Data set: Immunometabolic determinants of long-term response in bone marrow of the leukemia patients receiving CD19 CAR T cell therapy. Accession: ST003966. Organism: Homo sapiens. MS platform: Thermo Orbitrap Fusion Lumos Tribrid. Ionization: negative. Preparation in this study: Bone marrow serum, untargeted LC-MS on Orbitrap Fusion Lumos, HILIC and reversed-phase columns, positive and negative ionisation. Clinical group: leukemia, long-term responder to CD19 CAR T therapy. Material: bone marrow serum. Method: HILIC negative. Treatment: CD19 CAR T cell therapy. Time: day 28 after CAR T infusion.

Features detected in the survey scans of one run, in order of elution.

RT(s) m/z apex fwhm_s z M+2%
325 327.130 3.4e5 11 - -
325 630.378 9.2e4 4 - -
325 652.370 8.5e4 6 - -
326 608.394 1.9e5 3 1 -
326 278.057 1.0e5 17 - -
326 89.027 7.7e4 18 - -
326 626.348 7.2e5 3 1 -
326 236.093 4.5e5 7 1 -
326 552.310 1.4e5 4 - -
326 277.156 1.2e5 6 - -
326 596.394 1.0e5 4 - -
326 294.135 8.0e4 6 - -
327 628.361 2.2e5 3 1 -
327 171.139 2.1e5 4 - -
327 606.377 1.2e5 3 - -
327 523.305 8.7e4 2 - -
327 528.310 1.1e6 3 1 -
327 565.362 1.3e5 3 - -
327 530.325 1.2e5 4 - -
327 303.233 9.7e4 13 - -
327 169.123 7.8e4 8 - -
328 277.054 1.0e6 17 - -
328 202.108 7.7e5 6 1 -
328 275.077 2.1e5 9 - -
328 280.622 1.9e5 3 2 -
328 145.051 1.5e5 17 - -
328 192.067 1.4e5 7 - -
328 229.108 7.2e4 17 - -
328 330.026 7.1e4 15 - -
328 481.281 8.6e5 3 1 -
328 494.326 4.3e5 4 1 -
328 195.052 4.2e5 9 - -
328 111.009 3.3e5 11 - -
328 178.299 2.5e5 5 - -
328 193.070 2.1e5 7 - -
328 299.081 2.0e5 6 - -
328 159.066 1.4e5 18 - -
328 215.093 1.4e5 18 - -
328 600.332 1.4e5 3 - -
328 158.082 1.3e5 11 - -
328 110.044 1.3e5 21 - -
328 173.072 1.2e5 4 - -
328 125.036 1.2e5 53 - -
328 563.347 9.7e4 2 - -
328 298.247 7.3e4 5 - -
329 119.035 4.0e5 46 - -
329 566.346 1.7e5 5 1 -
329 293.088 8.0e4 11 - -
329 74.033 7.9e4 34 - -
330 129.019 4.5e5 8 - -
330 98.036 2.3e5 6 - -
330 568.398 2.1e5 3 - -
330 116.072 1.5e5 5 - -
330 259.119 9.3e4 16 - -
330 138.840 7.9e4 3 - -
330 561.332 7.8e4 4 - -
330 273.134 7.1e4 20 - -
330 303.972 7.1e4 7 - -
330 566.383 8.3e5 2 1 -
330 537.332 7.2e5 3 1 -
330 172.098 4.8e5 6 1 -
330 524.279 4.0e5 2 - -
330 495.273 3.9e5 3 - -
330 157.062 3.9e5 9 - -
330 576.331 2.5e5 3 - -
330 598.373 2.3e5 5 1 -
330 530.302 2.3e5 3 1 36
330 81.046 2.1e5 14 - -
330 138.586 1.9e5 3 - -
330 492.346 1.9e5 5 - -
330 78.959 1.8e5 5 - -
330 138.590 1.8e5 4 - -
330 283.103 1.5e5 4 - -
330 224.069 1.5e5 4 - -
330 557.321 1.5e5 5 - -
330 409.237 9.8e4 4 - -
330 288.003 9.5e4 6 - -
330 287.976 8.4e4 13 - -
330 120.078 8.3e4 2 - -
330 208.145 7.5e4 3 - -
330 241.145 7.4e4 68 - -
331 540.331 1.0e6 3 1 -
331 500.279 7.9e5 3 - -
331 265.019 7.3e5 7 - -
331 178.295 3.3e5 7 - -
331 397.223 2.4e5 2 - -
331 636.351 1.6e5 3 - -
331 432.954 1.1e5 6 - -
331 130.087 1.1e5 16 - -
331 179.056 9.8e4 10 - -
331 151.061 9.6e4 10 - -
331 100.004 9.1e4 19 - -
331 389.291 8.9e4 85 - -
331 466.294 3.2e5 3 - -
332 466.331 4.4e5 3 - -
332 646.360 1.1e5 3 - -
332 226.057 7.7e4 4 - -
332 526.316 9.1e5 3 1 -
332 108.020 4.2e5 6 - -
332 325.042 2.0e5 3 - -
